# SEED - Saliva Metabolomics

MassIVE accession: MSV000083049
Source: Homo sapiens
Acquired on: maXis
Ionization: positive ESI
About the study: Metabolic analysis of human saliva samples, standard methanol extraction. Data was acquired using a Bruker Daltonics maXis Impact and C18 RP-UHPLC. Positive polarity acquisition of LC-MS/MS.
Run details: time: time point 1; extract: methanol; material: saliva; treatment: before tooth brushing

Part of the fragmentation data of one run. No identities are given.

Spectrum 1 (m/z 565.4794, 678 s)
565.4802:100 264.2709:12 282.2786:8 310.3129:4 298.3095:4 282.3101:3 266.2862:2 278.2850:2 284.2980:2 252.2676:2 265.2764:2 563.3288:2 299.3158:2 562.4049:2 311.3105:1 267.2695:1 285.3008:1 283.2810:1

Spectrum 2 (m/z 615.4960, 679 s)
615.4949:100 613.5259:10 613.3258:6 332.2530:5 264.2663:5 239.1171:4 181.0828:4 612.5737:4 221.1181:4 338.2747:4

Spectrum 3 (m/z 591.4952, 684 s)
591.4933:100 588.5312:66 264.2676:30 589.5368:27 236.2361:8 589.4305:7 310.3082:7 589.3980:7 237.1126:4 282.2780:4 589.3487:4 305.3001:3 115.9642:3 280.2973:3 292.2654:3 311.3084:3 137.0602:3 589.6133:3

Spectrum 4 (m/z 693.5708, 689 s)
693.5643:100 603.5348:55 339.2896:25 367.2853:23 604.5380:21 410.3248:12 265.2548:11 368.2963:9 81.0698:8 691.6027:7 550.5167:7 691.4816:6 339.3302:6 421.2169:6 412.3350:6 691.5650:5 675.5651:5 247.2431:5

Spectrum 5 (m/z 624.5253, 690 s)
622.0286:100 540.0035:13 624.5278:7 339.2893:6 558.0143:4 477.9878:4 341.3044:3 393.9736:3 621.4069:3 621.5002:2 475.9908:2

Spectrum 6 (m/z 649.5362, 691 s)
649.5384:100 367.2832:12 339.2898:7 647.6310:5 647.4412:4 262.2560:4 368.2938:3 647.5278:3 603.4983:3 95.0850:3 365.2682:2 341.2688:2 197.0803:2 237.1092:2 137.0581:2 83.0845:2 323.2488:2

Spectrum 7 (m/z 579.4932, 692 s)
579.4927:100 561.4808:41 549.4779:15 562.4870:13 282.2806:10 297.2367:10 577.4818:6 563.4781:6 264.2694:5 299.3065:4 550.4880:4 577.3925:4 249.1832:3 323.2518:3 310.3145:3 531.4686:3 577.2870:3 95.0857:2

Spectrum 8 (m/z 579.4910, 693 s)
579.4929:100 561.4818:49 562.4828:22 297.2354:17 563.4855:13 549.4862:10 282.2812:7 314.3084:5 543.4782:5 550.5002:5 328.3201:4 577.4773:4 300.2929:4 577.3615:4 576.4636:3 310.3132:3 563.4379:3 193.0798:3

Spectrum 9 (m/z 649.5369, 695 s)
649.5362:100 339.2869:40 367.2866:38 368.2895:16 341.2684:12 647.4855:11 633.5843:10 340.2879:8 107.0845:8 646.6047:7 290.2817:7 83.0865:6 280.2661:6 647.3378:6 647.4050:6 586.5203:6 647.6144:5 349.2061:5

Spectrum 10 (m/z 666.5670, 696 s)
577.5187:100 578.5199:39 311.2954:33 339.2906:23 367.2820:15 384.3106:14 313.2726:12 265.2513:10 664.4653:10 341.2690:10 410.3231:9 649.5544:8 309.2777:8 264.2686:7 340.2920:7 648.5530:7 283.2568:7 579.5302:6

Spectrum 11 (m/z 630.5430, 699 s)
630.5423:100 346.2726:11 347.2761:3 627.5190:1 615.5255:1 628.1013:1 306.2766:1 123.0390:1 627.3165:1 355.0811:1 521.4586:1 628.4376:1 349.2695:1 627.5991:1 164.0785:1 195.0632:1 616.5287:1 285.0111:1

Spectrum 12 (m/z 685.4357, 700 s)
682.5695:100 685.4365:50 683.5717:34 617.5121:33 681.5629:22 618.5174:13 683.4293:10 90.9754:7 253.1072:4 682.6697:4 322.1719:4

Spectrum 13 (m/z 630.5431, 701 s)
630.5444:100 346.2690:13 285.0109:6 223.0643:6 355.0609:5 628.3702:4 628.5768:3 627.5575:3 297.2757:3 615.5198:3 628.4277:3 266.2886:3 237.1089:3

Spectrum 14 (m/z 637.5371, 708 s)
637.5380:100 283.2630:9 311.2936:5 634.5709:4 635.5608:3 312.2975:2 280.2627:2 236.2366:1 262.2445:1 263.2497:1 123.0417:1 254.2488:1 635.3629:1 264.2642:1 266.2832:1 298.2722:1 282.2785:1 620.5914:1

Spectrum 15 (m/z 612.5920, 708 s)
264.2690:100 594.5801:91 282.2795:65 300.2901:55 595.5837:43 318.2980:31 265.2711:26 283.2816:21 312.3259:19 609.3322:18 236.2377:17 612.5938:15 252.2686:14 577.5775:14 576.5736:13 292.2978:10 610.3470:10 224.2379:9

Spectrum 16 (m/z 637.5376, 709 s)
637.5387:100 283.2641:16 311.2958:15 634.5704:13 262.2534:8 280.2641:7 635.5334:6 284.2660:6 635.4187:5 634.6354:4 313.2785:4 634.1467:4 634.4144:3 163.0682:3 341.2629:3 223.0941:3 602.5812:3 618.5148:3

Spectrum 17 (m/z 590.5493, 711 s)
590.5466:100 310.3097:33 587.5469:23 588.5493:18 576.5667:18 305.2935:12 575.4987:10 309.3268:9 587.4144:8 312.3288:8 311.3055:7 123.0389:7 327.3326:7

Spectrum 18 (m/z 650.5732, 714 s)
367.2833:100 339.2893:50 368.2905:47 647.4457:21 340.2912:13 647.7758:10 341.2716:8 313.2731:7 109.1010:7 648.4591:6 342.2719:6 410.3211:4 164.0762:4 283.2660:4 365.1967:4

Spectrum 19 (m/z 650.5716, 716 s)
367.2848:100 339.2897:46 368.2881:24 647.4512:11 410.3342:10 341.2679:8 648.1131:8 648.5588:7 340.2897:7 369.2879:6 648.4705:6 111.0798:6 265.2706:6 123.0429:5 342.2723:5 629.6112:4 411.3304:4 365.2606:4

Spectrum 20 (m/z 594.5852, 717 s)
310.3116:100 327.3380:36 311.3127:22 575.4998:19 309.3276:19 576.4976:10 282.2797:9 312.3240:8 328.3329:7 594.5856:7 576.5763:6 297.2373:5 264.2685:5 563.4901:4 577.5014:4 577.5673:4 591.5259:4 300.2887:3

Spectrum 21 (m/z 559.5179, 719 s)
559.5150:100 197.0762:5 557.4886:4 195.0954:4 557.3024:4 295.1634:4 137.0586:3 557.5759:3

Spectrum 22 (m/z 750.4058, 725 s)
709.3785:100 710.3826:51 711.3787:50 712.3818:19 713.3832:4 361.2717:2

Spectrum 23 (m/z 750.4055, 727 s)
709.3792:100 711.3788:54 710.3827:49 712.3812:19 361.2725:5 713.3837:3
